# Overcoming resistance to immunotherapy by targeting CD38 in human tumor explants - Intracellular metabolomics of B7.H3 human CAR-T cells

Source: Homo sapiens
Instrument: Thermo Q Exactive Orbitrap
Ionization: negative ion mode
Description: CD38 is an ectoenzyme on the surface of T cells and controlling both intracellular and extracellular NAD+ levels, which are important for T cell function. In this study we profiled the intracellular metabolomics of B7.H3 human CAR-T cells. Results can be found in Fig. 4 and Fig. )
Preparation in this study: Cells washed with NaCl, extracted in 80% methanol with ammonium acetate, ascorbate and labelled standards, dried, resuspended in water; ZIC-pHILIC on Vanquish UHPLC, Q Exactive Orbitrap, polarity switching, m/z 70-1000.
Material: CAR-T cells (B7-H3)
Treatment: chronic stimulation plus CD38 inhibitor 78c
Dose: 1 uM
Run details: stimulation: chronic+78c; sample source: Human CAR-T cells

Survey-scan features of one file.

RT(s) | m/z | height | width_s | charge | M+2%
582 | 309.080 | 2.9e6 | 14 | 1 | 5
582 | 171.030 | 2.1e6 | 13 | 1 | -
585 | 104.035 | 2.8e6 | 10 | 1 | -
585 | 219.051 | 1.7e6 | 12 | 1 | -
587 | 214.048 | 6.0e6 | 10 | 1 | -
588 | 102.056 | 2.5e6 | 5 | - | -
591 | 94.980 | 2.1e7 | 7 | - | -
591 | 319.078 | 1.7e6 | 13 | 1 | 9
592 | 146.046 | 6.6e7 | 10 | 1 | 1
592 | 152.059 | 1.0e7 | 10 | - | -
592 | 168.027 | 2.8e6 | 12 | 1 | -
592 | 315.080 | 2.1e6 | 9 | 1 | -
592 | 247.045 | 1.8e6 | 29 | 1 | -
593 | 174.040 | 1.3e7 | 9 | 1 | 1
593 | 128.035 | 9.3e6 | 12 | 1 | -
602 | 132.030 | 1.8e7 | 10 | 1 | 1
602 | 137.040 | 9.9e6 | 10 | - | -
603 | 105.019 | 1.5e6 | 48 | - | -
604 | 75.009 | 4.3e6 | 10 | 1 | -
606 | 171.006 | 1.1e7 | 10 | 1 | -
607 | 160.025 | 2.4e6 | 35 | - | -
608 | 435.078 | 6.4e6 | 14 | 1 | 4
608 | 426.022 | 3.7e6 | 13 | 1 | -
609 | 277.056 | 8.6e6 | 20 | 1 | 2
609 | 337.105 | 6.0e6 | 13 | 1 | 3
615 | 164.056 | 5.4e7 | 17 | 1 | 1
615 | 351.102 | 2.5e6 | 13 | 1 | -
615 | 268.029 | 2.2e6 | 17 | - | -
616 | 101.024 | 3.1e6 | 38 | - | -
616 | 186.038 | 2.1e6 | 17 | 1 | -
618 | 364.069 | 3.6e6 | 20 | 1 | -
618 | 606.074 | 1.9e6 | 13 | 1 | 8
618 | 117.019 | 1.8e6 | 13 | - | -
620 | 87.009 | 7.8e6 | 8 | - | -
621 | 101.024 | 4.8e6 | 5 | - | -
621 | 382.079 | 1.7e6 | 12 | 1 | -
622 | 85.029 | 1.9e6 | 8 | - | -
628 | 99.009 | 4.4e6 | 10 | - | -
629 | 94.980 | 2.1e7 | 7 | - | -
629 | 383.046 | 1.5e7 | 21 | 1 | 3
